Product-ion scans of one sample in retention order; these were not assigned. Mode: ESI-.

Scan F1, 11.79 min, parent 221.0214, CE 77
61.9886 (29)
79.9979 (13)
91.0505 (32)
123.9030 (26)
136.0438 (100)
178.9835 (18)

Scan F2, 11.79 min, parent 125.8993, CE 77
43.8218 (2)
57.4334 (2)
64.1345 (2)
107.9200 (2)
119.8297 (3)
125.8999 (100)

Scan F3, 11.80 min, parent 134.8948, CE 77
90.0473 (1)
99.9259 (13)
134.8948 (100)

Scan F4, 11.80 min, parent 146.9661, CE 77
45.9935 (5)
61.9884 (100)

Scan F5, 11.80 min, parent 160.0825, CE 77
85.0601 (17)
98.0628 (60)
115.0898 (23)
117.9292 (35)
143.0561 (27)
160.0822 (100)

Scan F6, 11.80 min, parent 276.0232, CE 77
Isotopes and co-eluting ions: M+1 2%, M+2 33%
111.9490 (30)
168.9935 (100)
171.0091 (74)
187.0020 (27)
197.0004 (27)
229.0145 (29)
231.0331 (26)
276.0233 (29)

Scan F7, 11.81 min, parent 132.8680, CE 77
71.0139 (3)
115.0039 (4)
132.8681 (100)

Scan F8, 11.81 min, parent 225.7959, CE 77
89.0806 (11)
123.9024 (28)
125.9000 (100)
127.8980 (34)

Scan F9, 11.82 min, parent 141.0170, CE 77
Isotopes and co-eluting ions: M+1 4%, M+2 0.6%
59.0139 (100)

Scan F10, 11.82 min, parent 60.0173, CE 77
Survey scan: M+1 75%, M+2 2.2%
60.0173 (100)

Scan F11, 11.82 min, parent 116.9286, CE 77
73.0296 (100)
99.0088 (11)
99.9260 (25)
116.9287 (95)

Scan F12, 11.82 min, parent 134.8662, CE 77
81.9364 (2)
90.0473 (2)
99.9260 (28)
134.8659 (100)

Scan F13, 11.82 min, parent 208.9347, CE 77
48.9366 (78)
61.0294 (88)
83.8933 (81)
99.0989 (78)
102.1356 (90)
142.9755 (82)
158.0402 (100)
160.0942 (81)
194.2330 (77)
199.1760 (78)

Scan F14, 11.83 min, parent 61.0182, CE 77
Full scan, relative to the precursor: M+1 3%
61.0182 (100)

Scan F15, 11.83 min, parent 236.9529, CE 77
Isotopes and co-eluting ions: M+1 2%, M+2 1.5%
99.9259 (33)
100.9341 (6)
116.9287 (100)
162.9153 (4)
196.0173 (3)

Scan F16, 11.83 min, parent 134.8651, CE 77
66.0124 (2)
99.9259 (23)
134.8658 (100)

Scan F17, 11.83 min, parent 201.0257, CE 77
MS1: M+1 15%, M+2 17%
53.3203 (5)
55.1567 (6)
59.0139 (100)
127.6639 (5)
186.9556 (5)

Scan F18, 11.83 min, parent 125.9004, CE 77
43.4366 (2)
51.0599 (2)
58.0294 (2)
58.3564 (2)
68.3630 (2)
78.6923 (2)
125.9001 (100)

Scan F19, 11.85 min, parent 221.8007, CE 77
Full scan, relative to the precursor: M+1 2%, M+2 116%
57.0979 (6)
74.5760 (7)
99.7507 (6)
108.6804 (6)
109.9704 (6)
123.9022 (100)
221.8002 (13)

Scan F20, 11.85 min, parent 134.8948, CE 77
51.7414 (1)
99.9259 (14)
134.8948 (100)

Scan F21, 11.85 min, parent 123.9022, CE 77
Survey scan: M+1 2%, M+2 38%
40.3288 (2)
42.3930 (1)
43.2420 (1)
66.9110 (1)
111.5734 (1)
120.5306 (1)
123.9023 (100)

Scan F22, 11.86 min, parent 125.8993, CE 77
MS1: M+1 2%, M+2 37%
42.5444 (2)
48.7471 (2)
125.9001 (100)

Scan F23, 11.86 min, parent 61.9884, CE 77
45.9935 (7)
61.9885 (100)

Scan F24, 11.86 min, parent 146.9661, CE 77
45.9935 (4)
61.9885 (100)

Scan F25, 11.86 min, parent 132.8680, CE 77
87.0368 (2)
115.0034 (2)
121.0621 (2)
132.8681 (100)

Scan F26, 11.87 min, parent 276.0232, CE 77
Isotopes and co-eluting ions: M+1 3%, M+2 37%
111.9486 (32)
118.8840 (27)
168.9938 (77)
171.0096 (100)
185.0243 (46)

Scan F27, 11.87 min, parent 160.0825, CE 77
41.0223 (18)
58.0407 (20)
98.0629 (58)
116.0716 (25)
117.9291 (41)
142.0509 (21)
143.0561 (43)
160.0818 (100)

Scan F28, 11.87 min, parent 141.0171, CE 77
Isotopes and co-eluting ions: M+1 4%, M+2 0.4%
59.0139 (100)

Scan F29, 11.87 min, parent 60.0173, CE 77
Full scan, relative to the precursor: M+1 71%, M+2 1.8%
60.0173 (100)

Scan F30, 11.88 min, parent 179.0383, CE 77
62.5777 (100)
63.1080 (94)
79.8049 (96)

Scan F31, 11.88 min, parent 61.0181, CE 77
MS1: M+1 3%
61.0182 (100)

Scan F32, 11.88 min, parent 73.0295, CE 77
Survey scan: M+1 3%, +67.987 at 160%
70.9028 (1)
73.0297 (100)

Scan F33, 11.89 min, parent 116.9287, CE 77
73.0296 (100)
99.0089 (9)
116.9287 (5)

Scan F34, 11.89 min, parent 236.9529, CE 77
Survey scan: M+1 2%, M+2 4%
59.0138 (6)
83.0822 (4)
99.9259 (35)
100.9345 (5)
106.1341 (3)
116.9287 (100)
139.0013 (10)

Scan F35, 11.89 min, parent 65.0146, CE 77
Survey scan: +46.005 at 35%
54.3316 (6)
65.0147 (100)

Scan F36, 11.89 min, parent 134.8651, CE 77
84.0126 (2)
97.9318 (2)
99.9258 (28)
134.8657 (100)

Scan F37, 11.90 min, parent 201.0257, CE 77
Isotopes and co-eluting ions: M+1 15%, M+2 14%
59.0140 (100)
74.6558 (5)
77.4927 (5)
113.2168 (5)
196.3527 (6)

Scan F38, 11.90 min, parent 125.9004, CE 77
68.9313 (2)
73.4207 (2)
125.9001 (100)

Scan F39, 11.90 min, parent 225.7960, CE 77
60.9470 (11)
123.9025 (22)
125.9001 (100)
127.8976 (28)
166.9608 (10)

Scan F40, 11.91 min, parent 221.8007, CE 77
53.3931 (6)
60.4494 (5)
68.4204 (6)
113.0131 (5)
123.9023 (100)
141.4114 (6)
221.8008 (12)

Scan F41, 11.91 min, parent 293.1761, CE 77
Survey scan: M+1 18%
220.1464 (57)
221.1552 (100)
225.1167 (11)
236.1052 (50)

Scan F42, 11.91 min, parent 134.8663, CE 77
51.2027 (2)
66.8016 (2)
85.6510 (2)
99.9258 (26)
134.8659 (100)

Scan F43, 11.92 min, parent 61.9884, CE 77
45.9935 (7)
61.9885 (100)

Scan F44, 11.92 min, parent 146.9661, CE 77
45.9936 (3)
61.9885 (100)

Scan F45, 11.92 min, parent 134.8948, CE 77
97.9319 (1)
99.9260 (13)
134.8949 (100)

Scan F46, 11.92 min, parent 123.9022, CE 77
51.4844 (2)
58.6954 (2)
60.0674 (2)
71.7311 (1)
123.9023 (100)

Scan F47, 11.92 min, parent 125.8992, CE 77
43.7377 (2)
52.6196 (2)
65.9611 (2)
69.0279 (2)
85.3414 (2)
125.9000 (100)

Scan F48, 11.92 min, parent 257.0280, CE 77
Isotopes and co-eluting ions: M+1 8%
73.0297 (30)
107.4478 (8)
112.3003 (7)
117.0194 (100)

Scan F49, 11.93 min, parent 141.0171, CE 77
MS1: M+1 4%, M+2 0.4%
59.0139 (100)

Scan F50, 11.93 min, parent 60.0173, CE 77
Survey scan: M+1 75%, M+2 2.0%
60.0173 (100)

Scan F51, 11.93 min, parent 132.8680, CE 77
115.0041 (2)
126.0405 (2)
132.8681 (100)

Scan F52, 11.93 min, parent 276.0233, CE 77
59.0836 (35)
68.0536 (30)
87.8974 (32)
117.0193 (35)
136.0440 (59)
168.9939 (62)
171.0098 (100)
180.8828 (37)
197.0009 (41)

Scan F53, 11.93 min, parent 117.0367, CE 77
73.0296 (100)
99.0089 (10)

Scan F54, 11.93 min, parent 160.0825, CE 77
48.0546 (31)
94.8660 (33)
98.0629 (100)
115.0889 (40)
116.0720 (51)
143.0554 (65)
160.0830 (89)

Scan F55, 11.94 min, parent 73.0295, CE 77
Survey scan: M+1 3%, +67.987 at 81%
50.0127 (1)
73.0296 (100)

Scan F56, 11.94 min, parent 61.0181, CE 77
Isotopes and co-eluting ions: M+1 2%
46.0258 (1)
61.0181 (100)

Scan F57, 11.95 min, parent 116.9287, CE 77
73.0296 (100)
99.0089 (9)
116.9288 (2)

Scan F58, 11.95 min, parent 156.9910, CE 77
59.0139 (100)
79.8991 (7)
101.0595 (7)

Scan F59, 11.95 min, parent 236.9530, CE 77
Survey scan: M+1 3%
76.9702 (9)
99.9259 (32)
115.9026 (5)
116.9288 (100)
139.0016 (19)

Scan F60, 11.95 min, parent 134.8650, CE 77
60.0255 (2)
81.0610 (2)
99.9260 (24)
107.0491 (2)
134.8658 (100)

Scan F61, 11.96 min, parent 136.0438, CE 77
74.0240 (11)
91.0506 (100)
99.9262 (5)
116.0476 (4)
119.0172 (25)
121.1198 (4)
136.0438 (55)

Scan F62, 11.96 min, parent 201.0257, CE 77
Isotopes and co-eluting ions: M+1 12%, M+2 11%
51.8987 (6)
59.0139 (100)
118.9872 (5)
124.1678 (4)
139.8633 (5)
157.0365 (6)
201.0271 (9)

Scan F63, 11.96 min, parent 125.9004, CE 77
44.2205 (3)
50.2164 (2)
60.4798 (2)
75.2868 (2)
77.3098 (2)
81.1674 (2)
125.8999 (100)

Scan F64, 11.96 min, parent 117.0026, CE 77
73.0296 (100)
99.0090 (10)

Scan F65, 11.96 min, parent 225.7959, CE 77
123.9028 (22)
125.8999 (100)
127.8978 (24)
172.7930 (9)
225.7961 (14)

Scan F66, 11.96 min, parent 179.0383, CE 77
41.3028 (97)
42.5488 (84)
43.3376 (100)
63.7501 (97)
91.0702 (86)
121.8286 (88)

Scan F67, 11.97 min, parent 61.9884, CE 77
45.9935 (6)
61.9885 (100)

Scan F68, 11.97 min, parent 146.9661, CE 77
45.9935 (5)
61.9885 (100)

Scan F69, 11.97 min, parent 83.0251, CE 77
41.0146 (32)
83.0253 (100)

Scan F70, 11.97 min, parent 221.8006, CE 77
61.8996 (6)
123.9022 (100)
153.9510 (6)
221.8013 (16)

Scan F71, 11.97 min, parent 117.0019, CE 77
73.0296 (100)
99.0090 (10)

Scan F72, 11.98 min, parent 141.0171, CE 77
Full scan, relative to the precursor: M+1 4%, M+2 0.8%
59.0139 (100)

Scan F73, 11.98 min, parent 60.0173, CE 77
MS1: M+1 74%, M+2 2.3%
60.0173 (100)

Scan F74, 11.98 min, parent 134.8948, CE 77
99.9260 (15)
123.0447 (1)
134.8948 (100)

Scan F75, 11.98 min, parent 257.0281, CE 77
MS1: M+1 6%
73.0295 (33)
99.0092 (4)
117.0195 (100)
244.9134 (2)

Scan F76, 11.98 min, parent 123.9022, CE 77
75.8727 (2)
123.9023 (100)

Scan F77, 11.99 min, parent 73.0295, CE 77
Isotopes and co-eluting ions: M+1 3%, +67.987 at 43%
73.0296 (100)

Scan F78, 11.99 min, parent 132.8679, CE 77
63.9589 (2)
115.0042 (3)
132.8680 (100)

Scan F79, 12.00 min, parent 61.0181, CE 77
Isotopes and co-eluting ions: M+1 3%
61.0182 (100)

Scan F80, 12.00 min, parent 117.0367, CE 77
73.0296 (100)
99.0089 (9)

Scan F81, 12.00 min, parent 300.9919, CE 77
62.9874 (11)
99.9179 (13)
139.0013 (100)
166.8195 (14)
300.9924 (72)

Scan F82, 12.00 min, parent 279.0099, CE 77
61.6377 (11)
73.0297 (38)
99.5609 (10)
117.0196 (100)
139.2844 (11)

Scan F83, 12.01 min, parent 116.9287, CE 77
73.0296 (100)
99.0089 (9)

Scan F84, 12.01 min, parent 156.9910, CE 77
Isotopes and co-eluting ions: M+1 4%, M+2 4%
41.0101 (9)
47.9864 (8)
59.0140 (100)
82.0243 (9)

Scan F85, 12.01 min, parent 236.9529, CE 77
54.9373 (7)
99.9259 (33)
116.9288 (100)
131.8360 (6)
139.0022 (13)
165.2014 (6)
165.7986 (6)
201.1945 (6)

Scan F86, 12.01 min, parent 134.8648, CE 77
65.0807 (2)
99.9259 (22)
134.8658 (100)

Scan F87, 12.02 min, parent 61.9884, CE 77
45.9935 (7)
61.9885 (100)

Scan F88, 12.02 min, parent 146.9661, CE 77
45.9936 (5)
61.9885 (100)

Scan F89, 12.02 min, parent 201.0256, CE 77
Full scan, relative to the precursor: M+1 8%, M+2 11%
59.0139 (100)
66.9987 (5)
91.9599 (6)
121.9738 (5)
157.0374 (5)

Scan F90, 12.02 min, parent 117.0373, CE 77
73.0296 (100)
99.0090 (10)

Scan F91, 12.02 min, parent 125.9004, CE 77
40.8931 (2)
41.9384 (2)
74.3749 (2)
76.2776 (2)
84.6487 (3)
95.3323 (2)
95.8191 (2)
99.1413 (2)
102.8021 (2)
125.9001 (100)

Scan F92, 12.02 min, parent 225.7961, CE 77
53.9386 (9)
107.8651 (10)
123.9023 (26)
125.8998 (100)
127.8974 (18)

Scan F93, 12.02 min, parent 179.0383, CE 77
58.5975 (100)
100.5585 (100)

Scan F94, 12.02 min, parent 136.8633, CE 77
99.9260 (20)
136.8631 (100)

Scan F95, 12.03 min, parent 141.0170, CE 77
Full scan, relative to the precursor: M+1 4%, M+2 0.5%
59.0139 (100)

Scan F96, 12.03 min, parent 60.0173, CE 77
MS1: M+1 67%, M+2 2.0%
60.0173 (100)

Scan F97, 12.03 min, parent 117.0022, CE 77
73.0296 (100)
99.0090 (10)

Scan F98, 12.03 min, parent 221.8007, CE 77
73.0476 (6)
84.3472 (7)
92.7981 (5)
93.1992 (5)
100.2849 (6)
100.4213 (6)
123.9023 (100)
158.5288 (6)
221.8001 (11)

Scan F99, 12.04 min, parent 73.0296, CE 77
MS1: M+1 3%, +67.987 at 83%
47.3367 (1)
73.0296 (100)

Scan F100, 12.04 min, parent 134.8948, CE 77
49.0090 (1)
90.0473 (1)
99.9261 (10)
134.8949 (100)

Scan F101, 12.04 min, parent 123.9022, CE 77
42.5880 (2)
52.9398 (2)
54.3176 (2)
77.4257 (1)
84.3827 (2)
87.8698 (1)
119.7144 (1)
123.9023 (100)

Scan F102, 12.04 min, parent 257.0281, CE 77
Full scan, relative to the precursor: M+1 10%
58.7238 (11)
62.3253 (11)
73.0297 (39)
117.0194 (100)
170.9408 (11)

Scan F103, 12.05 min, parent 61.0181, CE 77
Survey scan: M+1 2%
61.0182 (100)

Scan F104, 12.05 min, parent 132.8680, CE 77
89.5270 (2)
95.0563 (2)
124.1814 (2)
132.8681 (100)

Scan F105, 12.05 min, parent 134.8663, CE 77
75.3365 (2)
99.9259 (22)
134.8658 (100)

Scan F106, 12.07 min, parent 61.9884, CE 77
45.9935 (7)
61.9884 (100)

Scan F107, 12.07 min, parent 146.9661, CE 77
45.9937 (4)
61.9884 (100)

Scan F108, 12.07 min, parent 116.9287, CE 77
73.0296 (100)
99.0089 (9)
99.9259 (4)
116.9287 (14)

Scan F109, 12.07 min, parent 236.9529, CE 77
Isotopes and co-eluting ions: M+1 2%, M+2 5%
99.9260 (30)
100.9337 (7)
116.9287 (100)
139.0021 (3)

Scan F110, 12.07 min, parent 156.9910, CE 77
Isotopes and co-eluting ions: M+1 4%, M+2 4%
47.9158 (8)
59.0139 (100)

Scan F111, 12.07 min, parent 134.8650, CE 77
97.9506 (1)
99.9259 (23)
134.8657 (100)

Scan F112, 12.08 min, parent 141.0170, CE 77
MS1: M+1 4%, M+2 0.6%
59.0139 (100)

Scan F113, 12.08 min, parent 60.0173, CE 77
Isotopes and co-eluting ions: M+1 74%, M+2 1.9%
60.0173 (100)

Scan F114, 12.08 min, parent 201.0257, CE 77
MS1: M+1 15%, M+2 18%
59.0139 (100)
113.0567 (5)
128.0750 (6)
157.0359 (7)
180.0564 (5)

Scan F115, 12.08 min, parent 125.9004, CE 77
64.7821 (2)
94.4540 (2)
105.4869 (2)
125.9000 (100)

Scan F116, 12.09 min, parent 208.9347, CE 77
49.1753 (100)
87.4456 (98)
90.4404 (92)
101.1031 (87)
143.5918 (78)

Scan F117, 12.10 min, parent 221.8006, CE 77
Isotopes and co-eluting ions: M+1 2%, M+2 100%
60.4764 (7)
112.8690 (7)
123.9024 (100)
127.4798 (7)

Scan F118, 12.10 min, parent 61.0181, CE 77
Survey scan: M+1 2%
61.0181 (100)

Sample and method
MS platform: Thermo Orbitrap Exploris 240
Run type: pooled QC
Run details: material: Bacterial cells
Dataset: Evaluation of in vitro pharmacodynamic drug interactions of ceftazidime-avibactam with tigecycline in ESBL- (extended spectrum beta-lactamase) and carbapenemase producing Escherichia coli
